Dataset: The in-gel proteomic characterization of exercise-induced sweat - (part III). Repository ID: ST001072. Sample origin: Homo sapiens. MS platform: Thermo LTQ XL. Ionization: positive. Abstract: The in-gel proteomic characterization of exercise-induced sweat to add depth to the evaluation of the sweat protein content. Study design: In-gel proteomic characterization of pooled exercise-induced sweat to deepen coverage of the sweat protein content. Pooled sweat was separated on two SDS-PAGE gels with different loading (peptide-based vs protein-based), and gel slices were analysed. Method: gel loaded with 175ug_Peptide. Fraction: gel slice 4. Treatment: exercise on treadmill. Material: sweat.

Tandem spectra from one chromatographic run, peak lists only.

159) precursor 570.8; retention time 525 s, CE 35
strong (>30%): 437.0 458.9 478.3 479.1 554.2 555.2
medium (5-30%): 436.4 442.9 446.9 458.0 484.9 496.7 510.8 528.2 529.1 531.8 544.3 556.1

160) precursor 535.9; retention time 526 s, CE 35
strong (>30%): 422.0
medium (5-30%): 421.0 438.7 439.7 441.9 517.0 518.0 519.0 520.0
weak (<5%): 399.0 440.9 479.8 491.1 492.0 521.0

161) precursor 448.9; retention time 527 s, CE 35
strong (>30%): 334.9 430.9
medium (5-30%): 159.0 280.9 310.0 313.1 333.0 334.2 345.6 353.0 354.2 355.0 377.2 389.2 430.1 431.9
weak (<5%): 176.9 352.3

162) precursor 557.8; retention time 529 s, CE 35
strong (>30%): 422.0 439.6 443.0 443.9 462.9 539.2 540.0
medium (5-30%): 420.9 445.9 460.4 464.0 469.4 495.1 512.9 528.4 538.1 540.9 558.0

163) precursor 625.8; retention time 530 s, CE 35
strong (>30%): 488.9 510.7 511.8 530.9 606.9 608.0 608.9
medium (5-30%): 353.2 430.8 466.9 513.1 528.8 531.8 548.5 549.4 550.0 583.1 588.5

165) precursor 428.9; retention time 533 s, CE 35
strong (>30%): 158.9 336.9
medium (5-30%): 295.0 317.0 334.6 341.4 342.1 343.1 412.1 413.0
weak (<5%): 316.0 336.1 354.6 386.1 414.0

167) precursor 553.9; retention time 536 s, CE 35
strong (>30%): 438.9 535.0 535.9 536.5
medium (5-30%): 159.0 400.8 416.6 417.2 418.1 440.0 460.0 473.7 490.9 509.1 513.1 517.3 519.0 537.2

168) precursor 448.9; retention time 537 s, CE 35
strong (>30%): 430.9
medium (5-30%): 158.9 280.9 313.1 324.9 333.8 334.9 342.1 354.8 358.6 372.6 386.0 413.7 416.5 420.1 430.1 432.0 448.9

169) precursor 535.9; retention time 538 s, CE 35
strong (>30%): 421.9 439.9
medium (5-30%): 398.9 421.1 441.5 516.9 517.9 519.0 520.1 535.9
weak (<5%): 389.2 439.1 462.0 462.9 491.1 491.8 520.9

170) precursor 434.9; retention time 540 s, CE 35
strong (>30%): 341.0 416.0 416.9
medium (5-30%): 298.4 320.3 321.0 329.4 340.2 344.0 358.3 388.2 391.0 418.1 434.8
weak (<5%): 299.1 359.1 390.0 405.7

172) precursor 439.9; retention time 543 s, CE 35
strong (>30%): 158.9 421.9 422.9 423.9
medium (5-30%): 305.2 325.8 326.9 342.5 346.2 347.0 357.1 396.1 397.1 399.5 400.2 439.5
weak (<5%): 300.0 379.2

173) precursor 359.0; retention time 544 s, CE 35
strong (>30%): 341.1
medium (5-30%): 269.1 270.1 314.8 326.9 339.1 340.1
weak (<5%): 264.9 265.9 342.9

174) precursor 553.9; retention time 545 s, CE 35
strong (>30%): 159.0 440.0 534.9 535.9
medium (5-30%): 399.4 416.7 417.3 418.1 439.0 459.0 460.2 465.6 485.6 509.0 510.8 518.1 532.6 536.9

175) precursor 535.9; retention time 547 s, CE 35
strong (>30%): 421.9 439.8
medium (5-30%): 440.8 441.9 517.0 517.8 519.0 520.1 521.2
weak (<5%): 439.1

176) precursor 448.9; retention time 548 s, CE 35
strong (>30%): 280.9 334.8 354.9 430.3 431.0
medium (5-30%): 159.0 245.8 283.1 323.1 337.4 341.2 364.1 388.3 404.9 416.7 427.9 432.1 448.8

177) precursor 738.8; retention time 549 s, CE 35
strong (>30%): 601.8 602.8 623.8 624.6 720.7
medium (5-30%): 440.4 448.3 457.2 472.2 584.6 642.1 642.8 644.0 644.9 675.1 696.6 718.9 721.6

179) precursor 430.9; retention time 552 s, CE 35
strong (>30%): 159.0 316.9 337.0 342.0 412.8
medium (5-30%): 294.9 316.2 336.2 341.1 343.1 387.1
weak (<5%): 359.3 414.0

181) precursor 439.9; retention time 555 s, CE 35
strong (>30%): 158.9 421.8 422.9 423.9
medium (5-30%): 325.8 326.9 346.9 394.4 396.1 439.9
weak (<5%): 304.9 315.2 344.9 378.2 381.0 397.0 399.9 407.8

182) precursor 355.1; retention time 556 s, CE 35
strong (>30%): 267.0
medium (5-30%): 284.9 336.9
weak (<5%): 338.9

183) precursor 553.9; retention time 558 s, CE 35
strong (>30%): 438.9 535.9
medium (5-30%): 158.8 404.1 417.2 418.1 426.9 439.8 459.1 459.9 480.2 480.9 483.6 490.5 512.6 534.9 536.9 553.7

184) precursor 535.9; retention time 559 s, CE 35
strong (>30%): 421.9 439.8 517.9 519.1
medium (5-30%): 398.7 421.0 438.8 490.6 507.2 516.8 520.1 535.7
weak (<5%): 281.0 399.4 440.9 475.8 491.6 521.3

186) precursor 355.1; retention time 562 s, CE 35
strong (>30%): 267.1
medium (5-30%): 284.9 336.9
weak (<5%): 337.9 339.2

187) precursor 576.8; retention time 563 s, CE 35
strong (>30%): 462.6 482.0 558.2 559.1
medium (5-30%): 221.0 393.8 420.8 440.6 441.2 448.9 461.4 479.9 483.0 502.7 512.0 532.0 540.2 573.1

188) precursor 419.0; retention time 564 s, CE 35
strong (>30%): 400.9
medium (5-30%): 305.0 324.9 330.0 374.8 401.8 402.9
weak (<5%): 304.4 399.6

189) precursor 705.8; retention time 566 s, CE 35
strong (>30%): 592.7 612.8 686.8 688.3 689.1
medium (5-30%): 330.1 424.0 509.1 570.2 571.0 577.1 578.8 587.5 591.6 644.7 649.5 662.5 687.7

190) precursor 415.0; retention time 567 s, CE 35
strong (>30%): 300.9 326.9 396.8
medium (5-30%): 316.9 320.9 344.8 397.8
weak (<5%): 370.4 379.1 388.2 398.9 414.7

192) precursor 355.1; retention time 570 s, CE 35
strong (>30%): 267.0
medium (5-30%): 285.0 336.9 337.9
weak (<5%): 336.2

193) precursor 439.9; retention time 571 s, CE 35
strong (>30%): 158.9 421.8 422.9 423.9
medium (5-30%): 326.9 346.9 350.5 360.7
weak (<5%): 263.1 304.9 326.0 343.0 396.1 398.9 399.9 410.5 412.3 439.6

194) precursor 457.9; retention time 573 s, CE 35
strong (>30%): 159.0 440.0
medium (5-30%): 311.4 322.0 324.9 327.7 335.3 342.9 343.7 363.8 386.1 402.0 411.0 412.1 413.4 414.0 439.0 440.9

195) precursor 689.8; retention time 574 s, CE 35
strong (>30%): 577.0 595.7 610.9 672.5
medium (5-30%): 361.2 554.2 555.1 574.6 576.0 593.1 594.5 597.0 645.8 649.7 654.4 661.5 673.5 674.2

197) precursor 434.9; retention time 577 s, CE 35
strong (>30%): 321.9 340.9 342.9 355.8 417.1 417.9 418.8
medium (5-30%): 304.9 316.7 321.1 322.9 325.2 342.0 355.0 356.9 392.1 394.8 403.8

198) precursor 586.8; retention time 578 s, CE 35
strong (>30%): 472.9 493.0 506.8 568.9 569.8
medium (5-30%): 450.9 452.7 471.1 472.0 488.3 491.1 492.2 498.7 543.1 545.5 551.3 567.9 586.9

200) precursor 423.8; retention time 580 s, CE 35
strong (>30%): 329.9 405.0 405.8
medium (5-30%): 309.0 309.9 324.8 328.9 343.1 343.9 347.6 351.1 362.3 364.8 395.3 406.5 407.1 423.8
weak (<5%): 303.0

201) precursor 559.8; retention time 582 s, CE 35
strong (>30%): 424.0 465.9 479.8 540.8 541.8 542.7
medium (5-30%): 398.5 423.0 440.4 442.0 443.2 444.9 445.9 461.1 464.6 514.9 516.0 539.1

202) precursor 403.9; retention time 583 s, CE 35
strong (>30%): 285.0 291.9 307.0 311.9 387.8 388.9
medium (5-30%): 286.3 291.3 307.9 309.9 324.8 325.8 361.1 364.8 370.0 386.8 390.0
weak (<5%): 384.8

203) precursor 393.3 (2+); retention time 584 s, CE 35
strong (>30%): 294.8 374.8 375.9
medium (5-30%): 278.9 281.1 295.6 298.8 312.2 312.8 313.7 349.0 366.4 377.0
weak (<5%): 183.0 265.7 351.9 377.9

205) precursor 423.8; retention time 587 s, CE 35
strong (>30%): 405.0 405.8 406.9
medium (5-30%): 272.0 288.0 302.8 304.1 309.2 325.0 325.9 329.4 330.0 343.2 343.9 364.6 378.1 379.0 382.0

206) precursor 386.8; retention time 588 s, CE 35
strong (>30%): 288.7 368.1 368.8 369.8
medium (5-30%): 272.1 273.0 289.3 291.9 304.7 306.1 307.0 342.0 343.1 344.9 345.8 358.2 359.0 387.1

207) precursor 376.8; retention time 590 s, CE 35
strong (>30%): 278.9 358.2 358.9
medium (5-30%): 282.9 286.1 288.0 297.0 332.2 333.0 356.8 359.9 376.7
weak (<5%): 287.0 296.3 329.9 331.0 347.3 349.0

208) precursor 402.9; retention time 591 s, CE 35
strong (>30%): 385.9 386.8
medium (5-30%): 288.9 304.7 323.0 363.1 385.0 387.9
weak (<5%): 306.0 309.9 323.9 325.0 359.2 359.9 376.0

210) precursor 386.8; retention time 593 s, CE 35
strong (>30%): 288.7 368.0 368.8 369.9
medium (5-30%): 292.9 306.3 307.0 337.7 340.1 343.1 344.9 386.5 387.2
weak (<5%): 231.4 271.7 300.1 300.9 310.7

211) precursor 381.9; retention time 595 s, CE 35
strong (>30%): 283.8 363.2 364.1
medium (5-30%): 204.0 254.7 260.9 267.1 287.9 301.9 336.9 337.9 340.9 345.0 353.1 354.0 365.0 367.0 381.7

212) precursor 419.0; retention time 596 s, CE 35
strong (>30%): 400.9
medium (5-30%): 220.9 304.9 321.0 325.0 338.7 400.3 403.1
weak (<5%): 304.2 401.9 418.8

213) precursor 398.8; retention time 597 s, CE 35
strong (>30%): 300.9 380.1 380.9
medium (5-30%): 283.8 300.2 304.0 318.0 318.9 354.1 371.0 372.0 379.3 381.9 383.1 398.7
weak (<5%): 284.9 305.1 356.8

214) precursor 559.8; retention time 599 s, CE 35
strong (>30%): 423.9 444.9 465.9 540.7 541.9 542.9
medium (5-30%): 399.0 417.1 422.9 442.4 445.9 452.4 461.7 464.9 483.7 516.0 532.1 560.1

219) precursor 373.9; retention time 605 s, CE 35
strong (>30%): 284.1 355.0 356.0
medium (5-30%): 279.0 283.3 285.1 293.9 315.0 328.0 357.0
weak (<5%): 233.4 247.0 266.8 275.5 282.0 326.1 330.1 341.8

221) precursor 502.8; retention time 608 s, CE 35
strong (>30%): 281.1 483.8 484.9
medium (5-30%): 388.0 388.8 404.3 405.3 407.0 408.8 414.8 422.8 431.3 456.9 459.0 459.9 470.4 486.0 502.7

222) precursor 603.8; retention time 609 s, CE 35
strong (>30%): 489.9 509.0 510.0 585.1 585.8
medium (5-30%): 339.0 467.1 468.0 489.0 507.0 523.0 531.3 559.0 559.9 561.0 567.2 586.8 603.9

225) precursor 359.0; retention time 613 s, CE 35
strong (>30%): 341.0
medium (5-30%): 269.1 270.0 315.0 327.0 340.3 358.7
weak (<5%): 264.8 342.1 343.1

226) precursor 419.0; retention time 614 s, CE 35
strong (>30%): 400.9
medium (5-30%): 304.9 324.8 330.1 331.2 338.9 403.1
weak (<5%): 329.2 375.0 391.2 402.0 418.6

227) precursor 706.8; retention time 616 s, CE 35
strong (>30%): 591.8 592.8 612.7 662.2 688.0 688.8
medium (5-30%): 508.4 531.9 570.0 570.8 616.8 617.9 619.4 624.5 643.3 660.7 663.4 689.6

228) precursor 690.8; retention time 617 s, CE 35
strong (>30%): 555.0 576.8 596.8 672.2 673.1
medium (5-30%): 487.1 552.1 553.9 560.2 576.0 611.7 626.6 627.6 628.5 645.5 646.8 655.1 663.2

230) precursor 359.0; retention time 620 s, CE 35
strong (>30%): 340.9
medium (5-30%): 264.9 269.5 327.1
weak (<5%): 233.4 271.0 315.1 317.2 332.6 359.1

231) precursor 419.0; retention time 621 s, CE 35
strong (>30%): 401.0
medium (5-30%): 304.9 324.9 403.1
weak (<5%): 220.7 328.9 330.1 374.5 375.2 402.0

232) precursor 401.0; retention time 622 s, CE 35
strong (>30%): 384.9
medium (5-30%): 382.9 383.9 386.1
weak (<5%): 286.9 307.0 359.6 373.1 382.0

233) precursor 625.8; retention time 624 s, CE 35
strong (>30%): 512.0 607.0 607.9
medium (5-30%): 489.1 490.0 505.9 507.6 510.4 511.0 516.0 531.1 531.9 545.6 548.9 579.3 584.8 608.7 625.6

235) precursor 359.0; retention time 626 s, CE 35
strong (>30%): 341.0
medium (5-30%): 269.9 326.8
weak (<5%): 223.0 249.0 264.8 269.0 313.8 317.8 342.1 342.9

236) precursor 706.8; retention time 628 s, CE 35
strong (>30%): 592.9 612.7 687.9 688.8
medium (5-30%): 424.0 570.9 577.3 607.2 611.2 621.7 626.0 643.8 661.1 662.1 663.0 664.2 676.6 682.8

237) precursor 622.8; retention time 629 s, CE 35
strong (>30%): 486.8 507.6 508.9 528.9 603.9 604.8
medium (5-30%): 357.1 482.1 535.2 559.8 561.1 576.9 578.0 578.9 580.9 594.3 605.7 622.9

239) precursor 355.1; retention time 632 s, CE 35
strong (>30%): 267.1
medium (5-30%): 284.9 336.8
weak (<5%): 337.9 339.1
